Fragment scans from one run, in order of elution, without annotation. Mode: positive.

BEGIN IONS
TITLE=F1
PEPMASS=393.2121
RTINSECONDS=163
393.210 100
165.060 10
125.986 10
372.986 9
361.257 9
339.995 8
224.881 7
154.936 6
197.121 6
213.044 6
236.994 6
225.041 5
297.940 5
165.005 5
END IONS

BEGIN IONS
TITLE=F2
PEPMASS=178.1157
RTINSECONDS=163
119.049 100
150.013 17
132.008 17
134.016 16
103.052 11
77.006 10
172.953 10
117.933 8
154.971 8
END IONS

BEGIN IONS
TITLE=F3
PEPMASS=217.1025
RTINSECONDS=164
217.105 100
210.942 13
131.052 11
132.936 9
158.932 8
159.009 6
183.100 5
END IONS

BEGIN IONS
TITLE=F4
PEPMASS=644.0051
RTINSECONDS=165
644.010 100
602.017 17
640.990 17
641.499 9
417.978 8
619.032 7
398.969 7
131.956 7
232.856 7
413.966 6
624.004 6
483.210 6
523.004 6
148.959 6
266.822 6
522.596 6
206.895 6
438.921 6
END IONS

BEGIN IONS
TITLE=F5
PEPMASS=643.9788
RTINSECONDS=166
602.026 100
640.996 51
448.987 31
471.845 30
482.937 24
330.308 23
479.066 23
518.004 23
563.921 23
519.945 22
386.998 21
365.382 20
398.967 20
194.953 19
313.999 19
317.122 19
613.479 18
631.591 18
END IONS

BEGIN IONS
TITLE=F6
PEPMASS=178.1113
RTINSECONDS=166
119.048 100
91.053 68
131.004 38
147.079 33
125.967 21
136.931 15
END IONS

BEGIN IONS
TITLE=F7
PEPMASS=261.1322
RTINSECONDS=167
261.131 100
175.079 10
251.060 10
132.983 9
174.992 8
84.956 6
213.860 6
196.920 5
125.085 5
END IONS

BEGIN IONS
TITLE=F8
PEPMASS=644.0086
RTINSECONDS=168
644.013 100
641.001 15
602.018 10
313.945 7
228.977 7
373.962 7
637.974 7
165.055 6
482.831 6
597.488 6
158.020 6
261.102 6
274.930 6
393.973 5
180.028 5
288.883 5
342.959 5
641.515 5
END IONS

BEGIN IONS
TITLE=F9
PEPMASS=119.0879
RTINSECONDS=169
118.086 100
119.090 10
118.970 7
118.032 5
END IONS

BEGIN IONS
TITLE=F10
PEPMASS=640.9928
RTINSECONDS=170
602.024 100
353.977 70
549.879 65
194.892 54
521.995 54
541.695 54
415.998 50
511.001 50
561.999 50
187.970 44
214.884 44
464.944 44
502.999 44
515.971 44
456.928 43
622.021 43
469.101 41
526.783 41
END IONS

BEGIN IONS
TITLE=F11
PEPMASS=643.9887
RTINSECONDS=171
641.003 100
274.004 37
247.170 33
626.833 33
637.972 31
642.000 27
208.912 26
245.009 26
227.922 24
269.928 24
370.094 23
509.690 23
516.896 23
331.946 22
518.013 22
597.008 22
598.316 22
208.960 21
END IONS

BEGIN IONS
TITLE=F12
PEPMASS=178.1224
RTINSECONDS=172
178.124 100
119.047 25
125.148 9
154.943 8
116.019 6
136.039 6
98.985 5
158.963 5
END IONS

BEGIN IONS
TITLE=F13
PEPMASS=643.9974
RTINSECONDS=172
644.003 100
640.997 36
641.498 23
602.014 8
417.821 8
309.979 8
603.022 8
510.408 8
297.016 6
584.937 6
258.945 6
514.987 6
545.924 6
394.980 5
455.033 5
425.338 5
633.115 5
637.703 5
END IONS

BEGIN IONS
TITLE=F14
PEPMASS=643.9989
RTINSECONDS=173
602.021 100
640.992 97
221.044 37
330.937 32
509.506 31
583.024 31
509.082 30
567.524 30
377.014 29
641.073 28
348.012 26
514.899 26
603.020 26
642.023 26
358.874 25
496.979 25
245.932 24
270.951 23
END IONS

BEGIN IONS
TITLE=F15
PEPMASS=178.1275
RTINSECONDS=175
119.051 100
139.055 20
114.944 19
84.959 19
91.054 17
137.988 17
154.950 14
97.989 13
114.972 13
END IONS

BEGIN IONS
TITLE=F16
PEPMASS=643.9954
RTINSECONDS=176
641.003 100
473.460 43
602.347 34
463.834 28
583.004 25
493.459 24
553.872 24
244.943 23
623.968 23
206.986 22
585.399 22
289.942 21
319.854 21
524.749 21
637.898 21
582.023 20
566.063 19
608.092 19
END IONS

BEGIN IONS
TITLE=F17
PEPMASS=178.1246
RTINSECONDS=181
178.124 100
119.051 20
161.092 8
161.123 6
155.988 5
166.070 5
128.955 5
95.016 4
131.093 4
134.967 4
132.942 4
135.069 4
154.945 4
146.006 3
136.933 3
END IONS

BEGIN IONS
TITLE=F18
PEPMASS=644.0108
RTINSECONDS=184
644.013 100
641.014 13
394.373 9
602.030 7
202.981 7
601.998 7
313.218 6
352.821 6
272.853 5
641.481 5
350.828 5
491.357 5
640.945 5
575.585 4
413.831 4
513.352 4
386.875 4
582.017 4
END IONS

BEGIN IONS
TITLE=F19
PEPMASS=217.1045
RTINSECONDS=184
217.104 100
215.072 13
196.946 11
79.000 8
194.872 7
193.979 6
125.029 6
150.987 5
195.002 5
200.992 5
208.264 5
END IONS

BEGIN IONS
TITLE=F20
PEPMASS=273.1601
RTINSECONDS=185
243.113 100
163.118 69
79.055 67
138.105 67
248.947 67
248.976 67
267.911 59
105.032 56
250.935 56
271.173 54
254.929 51
174.902 49
END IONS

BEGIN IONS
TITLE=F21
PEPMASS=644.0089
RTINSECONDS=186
644.016 100
640.998 30
623.017 16
603.022 14
486.445 11
215.149 10
229.933 10
192.041 10
257.038 9
345.096 9
157.016 9
524.961 9
362.951 8
602.011 8
238.031 8
308.903 8
310.887 8
392.831 8
END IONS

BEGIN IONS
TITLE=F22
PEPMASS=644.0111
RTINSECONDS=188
644.008 100
640.996 38
540.005 11
573.995 9
543.011 8
598.162 7
467.998 7
602.019 7
339.056 6
175.033 6
432.052 6
227.960 5
252.902 5
385.126 5
537.461 5
584.002 5
641.506 5
523.351 5
END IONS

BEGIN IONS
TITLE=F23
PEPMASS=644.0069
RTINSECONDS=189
644.008 100
640.989 28
380.404 11
641.497 11
212.995 10
603.720 10
115.040 10
435.996 10
255.295 9
642.496 9
137.005 8
180.099 8
602.023 8
336.938 8
642.001 7
536.984 7
429.003 7
601.968 6
END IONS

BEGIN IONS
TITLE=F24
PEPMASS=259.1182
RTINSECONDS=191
259.115 100
97.991 81
173.047 65
165.002 60
203.029 60
235.001 58
157.068 56
133.031 49
225.077 49
127.078 44
217.866 44
194.938 42
END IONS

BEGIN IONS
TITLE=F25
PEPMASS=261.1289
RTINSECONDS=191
261.132 100
257.983 10
255.108 10
239.114 9
233.993 8
184.962 8
159.026 7
149.012 5
132.977 5
179.048 5
218.981 5
244.964 5
158.958 5
125.031 5
133.102 5
178.963 5
END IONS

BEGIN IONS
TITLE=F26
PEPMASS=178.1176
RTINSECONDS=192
119.049 100
155.982 88
151.967 70
137.969 67
154.948 65
136.927 63
128.949 58
154.927 58
139.962 56
97.989 53
166.964 51
133.016 49
160.007 49
150.973 46
118.068 40
115.053 37
END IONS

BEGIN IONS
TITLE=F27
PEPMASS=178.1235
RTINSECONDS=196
178.125 100
119.048 27
103.037 11
160.963 11
159.013 10
120.049 9
136.105 9
97.992 9
144.976 8
154.940 8
136.931 7
143.089 5
END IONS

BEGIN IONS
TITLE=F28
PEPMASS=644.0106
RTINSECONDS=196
644.015 100
641.004 33
641.507 23
278.055 14
602.025 13
563.294 11
391.457 10
537.975 10
618.977 10
160.049 10
600.862 9
178.994 9
212.916 9
603.013 9
381.050 8
432.114 8
522.998 8
542.009 8
END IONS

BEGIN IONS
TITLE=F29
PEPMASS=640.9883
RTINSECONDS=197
602.034 100
640.997 81
603.021 67
327.077 66
359.252 66
185.007 52
617.846 49
185.981 46
622.032 46
140.994 45
478.037 45
524.059 45
288.933 43
550.982 43
639.358 42
193.026 40
364.122 40
468.327 37
END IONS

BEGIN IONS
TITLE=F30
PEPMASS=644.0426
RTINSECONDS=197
641.003 100
464.069 61
633.787 55
509.727 45
577.914 42
623.046 39
624.757 39
212.917 36
313.868 36
574.434 36
386.463 35
405.248 35
283.127 34
492.188 34
183.050 33
336.842 33
539.090 33
299.805 32
END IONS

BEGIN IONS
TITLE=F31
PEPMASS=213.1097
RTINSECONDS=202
213.112 100
195.129 17
125.989 16
84.959 13
196.127 12
170.951 7
77.002 7
91.058 7
146.994 7
127.036 6
165.022 6
177.161 6
152.992 6
154.964 4
172.946 4
190.970 4
153.169 4
END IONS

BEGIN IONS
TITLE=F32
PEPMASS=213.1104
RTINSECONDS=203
213.110 100
195.124 11
84.959 10
98.945 6
193.057 5
140.953 5
151.926 4
95.972 4
196.130 4
205.041 4
210.987 4
END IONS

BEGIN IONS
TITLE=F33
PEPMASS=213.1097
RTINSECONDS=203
213.109 100
195.122 14
125.982 9
196.023 6
191.024 5
149.941 5
154.987 5
178.949 5
84.959 4
171.944 4
END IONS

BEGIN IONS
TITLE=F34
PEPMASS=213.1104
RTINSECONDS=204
213.110 100
84.960 10
125.986 8
183.145 7
195.129 7
107.072 6
131.926 6
89.057 6
143.995 6
210.959 6
134.945 5
186.226 5
120.050 5
177.122 5
117.075 4
168.084 4
169.010 4
END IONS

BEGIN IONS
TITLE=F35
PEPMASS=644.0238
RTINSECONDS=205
641.007 100
602.027 92
299.983 45
504.006 38
328.760 35
540.023 34
563.947 33
352.024 31
367.030 31
501.977 30
623.299 30
641.070 29
641.502 29
182.036 28
317.353 27
525.038 27
192.879 26
406.493 26
END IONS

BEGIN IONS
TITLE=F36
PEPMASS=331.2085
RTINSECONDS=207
331.212 100
278.953 11
266.917 9
325.837 9
218.044 8
277.219 7
175.060 7
235.000 7
305.100 7
247.214 6
181.797 5
329.158 5
309.012 4
END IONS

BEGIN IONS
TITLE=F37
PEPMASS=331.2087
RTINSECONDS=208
331.210 100
329.203 13
252.072 6
137.014 5
295.098 5
239.109 4
111.082 4
176.975 4
257.070 4
109.066 4
149.061 4
157.018 4
246.006 4
307.212 4
316.212 4
210.960 3
123.014 3
135.120 3
END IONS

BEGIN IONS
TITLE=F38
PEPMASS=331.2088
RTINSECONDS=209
331.208 100
329.195 14
207.123 4
327.707 4
319.880 4
225.026 4
227.196 3
307.010 3
81.033 3
96.077 3
288.938 3
301.031 3
290.999 2
227.094 2
206.991 2
113.061 2
281.039 2
284.977 2
END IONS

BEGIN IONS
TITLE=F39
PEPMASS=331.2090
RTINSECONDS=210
331.210 100
329.197 10
240.077 3
239.113 3
149.135 3
168.014 3
317.894 2
223.113 2
226.916 2
157.027 2
137.007 2
107.078 2
245.964 2
295.155 1
327.797 1
END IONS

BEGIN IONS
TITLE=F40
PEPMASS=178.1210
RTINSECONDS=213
178.122 100
119.049 41
136.930 12
150.013 8
146.964 7
158.970 7
140.992 5
153.976 4
154.945 3
END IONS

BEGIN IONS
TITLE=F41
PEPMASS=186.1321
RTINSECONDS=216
163.117 100
181.123 38
145.106 30
181.951 29
127.095 25
161.951 12
139.986 10
160.079 9
145.933 8
93.035 8
165.124 8
82.942 7
154.894 7
181.016 7
182.130 7
99.066 7
176.016 7
126.088 5
END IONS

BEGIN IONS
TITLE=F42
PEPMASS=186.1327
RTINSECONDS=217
163.114 100
181.129 38
145.104 24
127.096 23
75.026 18
162.006 13
171.074 13
126.092 11
163.941 11
143.052 10
175.004 10
145.084 9
143.998 9
102.953 8
125.079 8
161.944 8
79.019 8
178.015 8
END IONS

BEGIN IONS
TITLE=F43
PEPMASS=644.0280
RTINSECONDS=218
602.028 100
340.008 63
160.991 60
484.561 60
397.040 56
490.466 56
228.972 53
309.964 53
351.403 53
233.227 51
529.673 51
641.007 51
641.508 51
144.954 49
131.973 47
228.879 46
367.960 46
377.809 44
END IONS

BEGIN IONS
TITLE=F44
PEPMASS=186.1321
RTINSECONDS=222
163.114 100
186.131 28
181.125 21
145.105 15
127.095 14
117.980 11
98.988 8
128.950 7
162.980 7
143.948 7
140.994 7
117.888 6
75.025 6
107.951 6
184.076 6
101.967 6
183.131 6
119.955 6
END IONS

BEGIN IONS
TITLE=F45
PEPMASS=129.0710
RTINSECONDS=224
129.069 100
107.015 9
115.967 8
86.954 8
100.954 7
118.970 6
END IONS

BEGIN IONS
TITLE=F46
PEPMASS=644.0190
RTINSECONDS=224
644.011 100
641.004 22
602.017 16
540.343 12
343.021 10
596.972 10
562.030 10
500.952 10
369.144 9
199.085 9
322.162 9
365.042 9
359.005 8
596.901 8
276.988 8
401.235 8
251.892 7
266.031 7
END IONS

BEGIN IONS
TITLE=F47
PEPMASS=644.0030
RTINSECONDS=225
644.010 100
415.507 11
260.022 10
407.846 10
496.954 10
618.871 10
641.001 10
617.973 10
603.024 9
451.887 9
303.086 8
490.764 8
518.103 8
605.052 8
246.004 8
506.121 8
415.884 7
547.257 7
END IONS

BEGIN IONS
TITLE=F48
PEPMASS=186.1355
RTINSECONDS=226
163.116 100
181.127 22
164.120 19
145.103 16
99.062 13
181.951 12
152.986 10
84.957 8
127.093 8
87.028 8
146.960 7
96.015 7
104.047 7
163.082 7
144.990 6
75.028 6
102.969 6
144.093 6
END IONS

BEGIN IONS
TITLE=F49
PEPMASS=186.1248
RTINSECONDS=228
163.115 100
181.128 22
127.092 22
145.105 17
164.113 7
177.016 7
75.027 6
168.984 5
116.975 5
181.953 5
167.108 4
84.960 4
91.953 4
107.053 4
119.971 4
89.042 4
108.042 4
125.070 4
END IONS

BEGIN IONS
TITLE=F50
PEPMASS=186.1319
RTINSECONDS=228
163.114 100
145.106 31
181.123 26
163.938 11
75.027 10
127.091 10
181.014 10
164.116 9
119.976 8
159.005 8
146.111 6
164.061 6
158.931 6
127.976 6
143.996 5
145.970 5
79.021 5
179.996 5
END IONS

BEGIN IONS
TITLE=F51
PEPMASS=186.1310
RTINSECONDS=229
163.116 100
181.124 25
186.131 22
127.095 15
145.104 14
164.117 10
75.024 7
118.955 6
158.995 6
143.998 6
164.938 6
149.014 5
83.086 5
113.962 5
157.029 4
162.007 4
135.943 4
181.960 4
END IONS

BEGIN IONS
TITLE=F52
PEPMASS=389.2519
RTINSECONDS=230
389.250 100
287.352 6
269.840 6
360.231 5
167.023 5
207.169 4
98.979 4
184.030 4
211.029 4
89.059 4
189.080 3
212.018 3
345.155 3
352.144 3
207.144 3
227.932 3
237.089 3
345.189 3
END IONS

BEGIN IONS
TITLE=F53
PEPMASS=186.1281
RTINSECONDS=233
163.115 100
145.104 29
127.094 19
186.129 18
107.054 14
164.116 12
123.122 11
177.031 10
134.903 9
83.028 8
95.015 7
116.950 7
136.955 7
75.022 6
115.982 6
163.023 6
163.940 6
181.952 6
END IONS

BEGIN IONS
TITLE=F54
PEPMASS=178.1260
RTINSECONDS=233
178.123 100
91.054 24
119.049 22
172.953 10
161.092 8
128.954 7
82.094 6
END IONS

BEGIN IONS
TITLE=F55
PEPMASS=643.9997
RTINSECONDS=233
564.517 100
641.009 82
298.966 69
558.014 64
301.024 62
177.020 60
223.110 58
498.818 58
603.076 58
574.725 56
575.213 56
230.908 51
500.795 51
223.892 49
395.967 47
554.608 47
244.988 44
298.903 44
END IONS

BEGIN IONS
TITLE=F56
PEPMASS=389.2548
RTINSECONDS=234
389.253 100
387.237 29
288.076 11
349.112 11
369.993 11
331.030 9
326.354 9
343.132 9
379.010 9
226.980 8
158.069 8
370.216 8
252.972 7
371.212 7
137.096 7
290.933 7
293.950 7
311.915 7
END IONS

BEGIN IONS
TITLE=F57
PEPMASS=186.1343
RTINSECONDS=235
163.114 100
181.126 37
145.107 28
127.092 14
75.026 11
163.937 9
171.062 6
181.977 6
181.941 5
84.959 5
153.063 5
146.102 4
167.077 4
181.019 4
117.979 4
125.100 4
93.036 4
163.965 4
END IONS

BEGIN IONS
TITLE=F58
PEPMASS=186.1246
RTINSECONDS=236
163.115 100
181.125 36
145.107 25
127.093 23
75.026 19
84.961 11
79.018 9
101.041 7
115.059 7
127.965 7
176.943 6
179.983 6
167.983 5
164.117 5
155.974 5
END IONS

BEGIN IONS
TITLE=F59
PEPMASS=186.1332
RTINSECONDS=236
163.115 100
145.102 29
75.026 27
127.095 20
163.939 17
181.130 14
77.004 12
146.961 7
85.965 7
139.078 7
143.959 7
107.051 6
169.077 6
90.950 5
119.976 5
160.017 5
143.996 5
146.109 5
END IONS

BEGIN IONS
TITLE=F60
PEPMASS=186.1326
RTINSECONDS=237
163.115 100
145.106 37
181.129 33
127.095 23
163.940 10
184.097 10
159.008 9
99.046 7
107.051 6
123.081 6
75.023 6
83.084 6
134.995 6
158.990 6
160.963 6
76.025 5
140.147 5
177.011 5
END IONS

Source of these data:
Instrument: maXis
Study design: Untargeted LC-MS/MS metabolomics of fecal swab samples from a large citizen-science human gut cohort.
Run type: blank
Data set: AmericanGut3K dataset
